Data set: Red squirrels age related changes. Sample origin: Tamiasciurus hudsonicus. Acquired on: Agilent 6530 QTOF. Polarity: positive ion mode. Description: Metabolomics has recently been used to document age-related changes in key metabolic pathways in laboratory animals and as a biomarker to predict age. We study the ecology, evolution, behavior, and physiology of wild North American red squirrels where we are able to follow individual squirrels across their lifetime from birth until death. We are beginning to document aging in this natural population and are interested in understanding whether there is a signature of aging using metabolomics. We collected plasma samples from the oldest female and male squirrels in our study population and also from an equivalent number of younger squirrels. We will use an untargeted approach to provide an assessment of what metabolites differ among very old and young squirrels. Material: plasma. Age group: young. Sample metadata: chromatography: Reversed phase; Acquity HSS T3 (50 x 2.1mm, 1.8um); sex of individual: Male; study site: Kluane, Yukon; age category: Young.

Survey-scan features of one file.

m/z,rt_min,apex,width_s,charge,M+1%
991.673,22.31,2.7e6,3,1,57
522.357,22.33,3.7e5,4,1,29
454.294,22.33,3.0e4,4,1,26
580.358,22.34,2.0e4,3,1,33
480.309,22.35,2.9e4,3,1,25
546.357,22.36,3.9e5,4,1,31
594.377,22.37,1.7e5,3,1,31
568.338,22.37,1.1e5,4,1,31
292.655,22.37,2.5e4,3,2,32
648.385,22.38,6.4e4,3,1,33
570.354,22.38,7.6e4,3,1,32
125.986,22.38,5.4e4,5,-,-
592.337,22.38,3.0e4,3,1,31
184.986,22.38,2.5e4,5,1,7
143.959,22.39,2.7e4,5,1,6
385.292,22.39,2.6e4,3,1,20
84.960,22.39,2.1e4,5,-,-
429.316,22.40,3.3e4,3,1,25
343.192,22.41,1.9e4,3,-,-
541.328,22.42,7.0e4,5,2,60
544.338,22.43,6.0e5,5,1,29
802.000,22.43,3.3e4,4,2,88
522.357,22.43,3.3e6,4,1,31
550.315,22.44,3.0e4,5,2,62
480.310,22.45,1.9e5,3,1,24
289.642,22.45,2.7e4,6,-,-
280.655,22.46,8.6e4,6,2,29
502.291,22.46,3.6e4,3,1,26
620.393,22.48,5.0e4,3,1,36
622.405,22.49,2.3e4,3,1,31
125.986,22.49,4.7e4,14,-,-
84.960,22.49,1.9e4,14,-,-
572.370,22.50,2.3e4,3,1,36
367.191,22.50,1.9e4,3,1,23
532.338,22.52,3.7e5,3,1,28
274.655,22.52,5.1e4,4,2,33
510.356,22.53,9.3e5,3,1,28
377.266,22.53,1.5e5,4,1,22
355.284,22.53,3.9e4,3,1,22
529.327,22.53,2.5e4,3,2,55
256.263,22.54,2.3e4,3,1,17
482.362,22.55,6.6e4,2,1,27
504.343,22.55,2.4e4,3,1,31
548.372,22.56,2.6e5,3,1,29
570.354,22.56,1.0e5,3,1,31
184.985,22.56,2.5e4,14,1,9
293.663,22.56,1.9e4,3,2,34
696.442,22.58,4.0e4,3,1,38
279.232,22.58,3.9e4,3,1,22
718.427,22.58,3.7e4,3,1,39
746.458,22.58,2.3e4,3,1,45
646.405,22.58,2.3e4,4,1,40
750.453,22.58,2.1e4,5,1,42
682.418,22.58,2.1e4,3,-,-
660.422,22.58,1.9e4,3,-,-
854.549,22.59,2.0e4,6,1,49
546.353,22.60,3.4e5,4,1,27
543.341,22.60,2.6e4,3,2,57
832.564,22.60,2.0e4,6,1,51
524.371,22.61,1.2e6,3,1,30
281.663,22.61,6.0e4,3,2,30
482.329,22.62,2.4e4,3,-,-
650.437,22.63,6.2e4,3,1,36
678.433,22.63,6.1e4,4,1,37
704.444,22.63,3.1e4,5,-,-
672.421,22.63,2.8e4,4,1,41
652.423,22.63,2.5e4,4,1,34
443.334,22.63,2.4e4,3,1,27
700.419,22.64,2.7e4,4,1,42
487.360,22.64,2.6e4,3,1,30
508.377,22.64,1.3e5,3,1,29
694.428,22.64,5.1e4,3,1,38
530.359,22.64,4.0e4,3,-,-
531.381,22.64,3.2e4,3,1,31
575.413,22.64,2.1e4,3,1,35
682.408,22.64,2.0e4,3,1,41
663.456,22.64,1.9e4,3,-,-
619.438,22.64,1.9e4,3,-,-
638.403,22.65,1.3e5,3,1,35
282.279,22.65,8.9e4,3,1,20
274.217,22.65,3.8e4,3,1,21
143.959,22.65,3.0e4,14,-,-
304.261,22.65,2.5e4,3,-,-
662.428,22.67,1.9e4,5,-,-
543.343,22.68,4.9e4,5,2,56
552.331,22.68,2.5e4,4,2,59
608.391,22.68,2.2e4,4,-,-
805.023,22.69,2.0e4,4,2,93
524.372,22.69,3.1e6,4,1,31
622.408,22.72,1.2e5,4,1,34
482.324,22.72,5.9e4,4,1,26
808.567,22.73,5.3e4,4,1,45
546.354,22.74,5.2e5,7,1,28
305.247,22.74,1.9e4,3,1,23
379.282,22.75,1.6e5,3,1,22
710.454,22.75,4.3e4,3,-,-
732.445,22.75,3.9e4,3,1,40
806.551,22.75,2.5e4,4,1,45
357.300,22.75,2.2e4,3,1,25
746.464,22.75,2.0e4,5,1,45
862.558,22.75,1.9e4,17,1,53
550.387,22.76,1.2e5,3,1,32
572.369,22.76,9.0e4,3,1,32
856.566,22.76,7.6e4,4,1,48
834.582,22.76,6.3e4,4,1,47
718.446,22.76,3.4e4,4,1,45
884.539,22.76,2.6e4,6,1,51
704.446,22.76,2.5e4,4,1,41
844.529,22.76,2.3e4,3,1,53
337.168,22.77,6.1e4,4,1,20
868.542,22.77,5.0e4,10,-,-
319.194,22.77,3.6e4,4,1,21
670.406,22.77,3.2e4,3,1,34
648.423,22.77,2.9e4,5,1,39
708.436,22.77,2.2e4,3,1,40
650.437,22.78,4.9e4,3,1,38
672.420,22.78,4.0e4,3,1,36
288.232,22.79,4.6e4,3,1,20
501.376,22.81,2.6e4,3,1,34
545.402,22.81,2.4e4,3,-,-
589.428,22.81,2.2e4,3,1,36
633.453,22.81,1.9e4,3,-,-
674.436,22.82,4.4e4,5,1,39
718.459,22.82,2.1e4,3,1,43
665.448,22.82,2.1e4,3,-,-
143.959,22.83,3.2e4,7,-,-
466.328,22.84,2.4e4,3,1,27
694.463,22.84,2.0e4,3,1,45
538.387,22.84,1.6e5,3,1,29
560.368,22.84,4.3e4,4,1,32
906.568,22.85,4.3e4,15,1,52
696.424,22.87,2.2e4,6,1,42
910.546,22.87,2.1e4,16,1,52
678.469,22.88,1.1e5,4,1,38
844.564,22.88,9.0e4,5,1,48
510.392,22.88,8.6e4,3,1,30
732.477,22.88,7.2e4,3,1,40
822.583,22.88,6.8e4,6,1,50
700.451,22.88,5.8e4,3,1,40
888.560,22.88,3.0e4,16,1,50
869.544,22.88,2.5e4,15,-,-
722.450,22.88,2.4e4,2,-,-
914.566,22.88,2.0e4,16,1,46
830.550,22.89,9.2e4,9,1,46
503.370,22.89,8.5e4,3,1,31
850.529,22.89,6.3e4,5,1,49
395.220,22.89,5.3e4,3,1,22
532.373,22.89,4.4e4,3,1,32
890.572,22.89,3.7e4,18,1,49
463.377,22.89,3.5e4,2,1,33
468.344,22.89,3.3e4,3,-,-
894.552,22.89,2.4e4,18,1,52
714.439,22.89,1.9e4,3,1,42
710.436,22.89,5.8e4,3,1,37
688.454,22.89,4.8e4,6,1,38
569.382,22.90,2.0e4,5,1,33
431.311,22.90,2.0e4,3,1,27
858.581,22.92,1.5e5,5,1,49
837.598,22.92,1.1e5,3,-,-
874.579,22.92,9.9e4,16,1,51
690.469,22.93,3.1e4,3,-,-
437.776,22.93,2.4e4,4,2,46
567.369,22.95,2.7e4,6,1,37
898.574,22.95,2.5e4,22,1,51
851.551,22.95,2.4e4,3,-,-
583.364,22.96,5.3e4,4,1,36
380.209,22.96,5.2e4,4,1,24
870.563,22.96,4.3e4,9,1,52
912.556,22.96,3.2e4,17,-,-
928.553,22.96,3.1e4,16,1,54
321.210,22.96,2.6e4,4,1,20
828.536,22.97,2.5e5,4,1,46
603.453,22.97,2.6e4,3,1,42
736.457,22.97,2.2e4,3,1,41
806.554,22.98,3.1e5,4,1,47
812.542,22.98,2.6e5,8,1,48
834.548,22.98,8.0e4,4,1,48
422.753,22.98,2.0e4,4,2,51
552.403,22.99,5.8e4,4,1,32
574.384,22.99,2.4e4,3,1,31
822.561,22.99,2.1e4,3,-,-
860.582,23.01,2.7e4,11,1,51
293.248,23.01,2.2e4,3,1,22
854.553,23.02,6.4e4,14,1,48
832.569,23.03,1.2e5,5,1,46
790.560,23.05,2.9e5,4,1,46
414.757,23.05,2.8e4,4,2,47
888.584,23.05,2.6e4,5,1,53
866.601,23.05,2.2e4,9,1,54
872.590,23.08,5.5e4,9,1,50
810.527,23.09,1.3e5,5,1,46
850.613,23.09,5.8e4,8,1,51
788.546,23.09,3.3e5,5,1,47
896.562,23.09,4.6e4,21,1,52
413.749,23.09,2.4e4,5,2,51
816.573,23.11,1.2e5,6,1,44
838.557,23.11,8.0e4,8,1,47
814.561,23.14,2.6e5,6,1,49
836.545,23.14,1.3e5,6,1,46
798.563,23.14,5.3e4,5,1,52
820.561,23.14,3.6e4,7,1,52
367.336,23.14,3.1e4,6,1,30
385.347,23.14,2.0e4,7,1,29
426.755,23.15,1.9e4,6,2,48
393.298,23.16,9.7e4,3,1,23
371.316,23.16,2.6e4,3,1,23
319.264,23.17,7.6e4,3,1,23
878.554,23.18,7.0e4,8,1,51
880.565,23.19,4.3e4,18,1,45
804.573,23.19,2.3e4,5,1,49
445.329,23.19,3.7e4,3,-,-
860.590,23.20,2.7e4,3,-,-
856.570,23.21,1.8e5,11,1,51
295.263,23.21,4.9e4,3,1,20
834.587,23.22,3.4e5,4,1,48
802.561,23.22,2.6e4,6,1,45
436.768,23.22,2.5e4,4,2,54
423.253,23.24,2.3e4,4,1,32
850.584,23.24,2.0e4,6,1,58
790.561,23.24,5.8e5,5,1,47
812.543,23.24,2.7e5,4,1,45
756.553,23.26,5.2e4,5,1,46
774.565,23.27,2.2e5,4,1,45
796.548,23.27,1.4e5,5,1,47
406.756,23.28,2.3e4,4,2,52
338.343,23.30,8.9e4,3,1,24
836.553,23.30,4.3e4,8,1,53
360.325,23.30,2.0e4,3,1,26
580.435,23.31,4.1e4,3,1,30
818.592,23.33,3.5e5,5,1,45
840.574,23.33,2.0e5,6,1,46
782.569,23.33,1.9e4,6,1,52
800.580,23.34,9.7e4,5,1,44
401.343,23.34,7.7e4,3,1,29
822.562,23.34,5.3e4,8,-,-
428.772,23.34,2.7e4,6,2,51
423.324,23.34,2.5e4,3,1,31
816.577,23.38,4.9e5,9,1,49
838.559,23.38,2.4e5,7,1,48
427.764,23.38,4.3e4,6,2,49
804.576,23.39,6.0e4,5,1,47
826.566,23.39,3.4e4,7,1,51
792.572,23.39,2.5e4,6,1,48
772.550,23.41,2.7e5,4,1,45
405.752,23.41,2.6e4,5,2,47
794.533,23.42,1.3e5,8,1,45
864.574,23.45,6.6e4,4,1,52
844.593,23.48,3.1e4,11,1,46
798.565,23.49,1.5e5,9,1,46
820.554,23.49,9.9e4,6,1,51
418.759,23.49,1.9e4,7,-,-
428.771,23.54,3.0e4,6,2,48
818.592,23.55,8.7e5,5,1,51
840.574,23.55,3.5e5,6,1,49
837.557,23.55,2.5e4,5,2,92
802.596,23.59,3.2e5,5,1,48
784.585,23.59,6.7e4,7,1,48
420.772,23.59,3.6e4,5,2,50
824.579,23.60,1.9e5,5,1,49
485.361,23.61,8.8e4,4,1,31
445.368,23.61,6.9e4,3,1,32
842.590,23.64,1.5e5,4,1,51
864.573,23.64,1.1e5,4,1,53
774.565,23.64,3.8e4,6,1,48
848.576,23.64,4.0e4,10,1,52
385.347,23.64,3.3e4,3,1,32
425.339,23.64,2.9e4,3,1,30
796.547,23.65,3.7e4,6,1,49
675.543,23.66,4.8e4,4,1,42
608.465,23.71,3.7e4,4,1,38
820.577,23.72,3.0e4,5,1,47
854.585,23.72,1.9e4,8,-,-
832.602,23.73,2.1e4,8,1,56
844.604,23.74,4.8e4,8,1,54
866.586,23.74,4.0e4,11,1,52
850.587,23.74,1.9e4,17,1,49
846.572,23.74,4.4e4,6,1,49
701.560,23.76,1.2e5,4,1,44
723.543,23.76,3.4e4,3,-,-
641.407,23.77,2.5e4,4,1,38
800.582,23.78,3.9e5,4,1,49
822.563,23.78,3.1e5,11,1,48
419.767,23.78,4.6e4,10,2,50
497.364,23.78,2.5e4,4,1,29
721.586,23.80,4.3e4,4,1,45
804.608,23.80,2.2e4,6,1,46
125.986,23.83,6.7e4,19,-,-
84.960,23.83,2.6e4,20,-,-
145.954,23.83,2.0e4,21,1,13
143.959,23.84,5.3e4,20,-,-
184.985,23.84,4.2e4,21,-,-
168.982,23.84,3.6e4,19,1,17
689.559,23.86,2.1e5,4,1,41
842.589,23.86,9.9e4,4,1,51
864.572,23.86,6.3e4,4,1,52
364.257,23.86,2.7e4,3,2,45
711.541,23.87,9.1e4,4,1,42
469.365,23.89,1.2e5,3,1,33
569.384,23.90,1.1e6,3,1,35
429.372,23.90,1.3e5,3,1,32
293.178,23.90,2.5e4,4,2,37
592.459,23.90,2.4e4,3,1,41
564.429,23.91,2.3e5,3,1,33
839.569,23.91,2.7e4,3,2,101
547.403,23.92,4.2e5,4,1,32
831.573,23.92,3.3e4,3,2,106
826.591,23.93,6.1e4,6,1,48
823.573,23.93,3.8e4,3,2,99
553.390,23.94,1.4e6,6,1,36
815.578,23.94,4.7e4,3,2,94
576.465,23.94,2.9e4,8,1,38
604.496,23.94,2.8e4,7,1,39
825.069,23.94,2.6e4,4,1,51
531.408,23.94,1.6e6,4,1,35
730.537,23.95,5.6e4,4,1,43
550.383,23.96,2.0e4,3,2,59
742.536,23.97,2.2e4,4,1,46
285.181,23.98,3.7e4,5,2,38
780.553,23.99,3.0e5,4,1,48
804.555,23.99,2.0e4,6,-,-
143.959,24.03,5.0e4,7,-,-
184.986,24.03,4.5e4,7,1,7
168.982,24.03,3.6e4,7,1,17
803.577,24.03,3.5e4,3,-,-
84.960,24.03,2.7e4,7,-,-
145.955,24.03,1.9e4,7,1,9
125.986,24.04,6.8e4,7,1,5
824.579,24.04,3.9e4,7,1,51
371.766,24.08,3.4e4,7,-,-
703.576,24.09,1.3e6,4,1,46
722.546,24.09,3.5e4,5,2,89
725.558,24.10,2.6e5,6,1,43
371.265,24.11,7.6e4,6,1,12
400.764,24.11,2.3e4,6,-,-
790.537,24.14,2.4e4,3,1,50
768.555,24.15,4.7e4,4,1,48
806.571,24.16,4.2e5,4,1,49
828.554,24.16,1.6e5,3,1,51
422.762,24.16,3.5e4,3,2,54
766.537,24.17,4.8e4,3,1,46
744.555,24.18,1.7e5,4,1,46
782.572,24.21,1.2e6,5,1,50
756.557,24.21,4.3e5,5,1,46
778.538,24.24,8.0e4,7,1,46
729.592,24.24,7.0e4,4,1,46
397.755,24.24,1.9e4,8,2,48
410.762,24.25,5.2e4,11,1,15
84.960,24.27,2.4e4,9,-,-
168.983,24.28,3.0e4,9,1,18
125.986,24.29,5.5e4,9,-,-
143.959,24.29,4.2e4,9,-,-
184.986,24.29,3.5e4,10,1,7
732.555,24.29,6.9e4,5,1,45
754.537,24.29,3.2e4,4,1,44
705.592,24.31,1.6e5,4,1,42
770.570,24.31,4.5e4,5,1,47
727.573,24.31,4.4e4,4,1,48
792.551,24.31,2.0e4,6,1,49
806.571,24.34,4.3e5,4,1,48
828.554,24.34,1.4e5,4,1,52
422.762,24.34,3.3e4,4,2,50
717.592,24.36,1.1e5,3,1,43
832.584,24.36,3.8e4,5,1,52
739.572,24.36,2.8e4,3,1,51
830.563,24.37,4.0e4,4,1,42
808.582,24.38,1.2e5,5,1,47
804.553,24.39,2.7e5,3,1,49
411.263,24.39,2.7e4,4,-,-
801.541,24.39,2.1e4,3,2,97
782.571,24.40,1.4e6,4,1,51
758.571,24.49,1.7e6,8,1,48
780.553,24.51,2.5e5,4,1,47
777.540,24.51,2.1e4,4,2,101
770.569,24.51,2.0e4,4,1,50
398.762,24.52,4.2e4,4,2,46
830.568,24.54,1.1e5,4,1,51
125.986,24.54,2.1e4,5,-,-
423.770,24.54,2.0e4,4,2,58
808.587,24.54,5.8e5,3,1,51
746.571,24.55,4.3e4,4,1,48
784.587,24.60,1.6e6,11,1,50
742.541,24.63,3.4e4,5,1,47
411.770,24.64,4.0e4,5,2,49
125.986,24.65,2.8e4,4,-,-
731.609,24.68,3.2e5,5,1,47
786.593,24.69,2.3e5,11,1,18
753.590,24.69,6.9e4,3,1,52
806.570,24.69,4.0e5,7,1,49
808.587,24.69,3.6e5,4,1,48
766.576,24.69,8.3e4,4,1,49
830.570,24.69,6.5e4,3,1,52
780.558,24.69,2.5e4,4,1,51
788.572,24.69,2.3e4,3,-,-
782.568,24.69,1.9e4,8,1,54
369.353,24.70,1.9e5,4,1,29
768.591,24.71,5.0e4,4,1,46
834.603,24.72,1.0e5,5,1,53
818.570,24.72,7.5e4,4,1,51
796.589,24.73,4.3e5,4,1,49
756.555,24.73,6.3e4,3,1,45
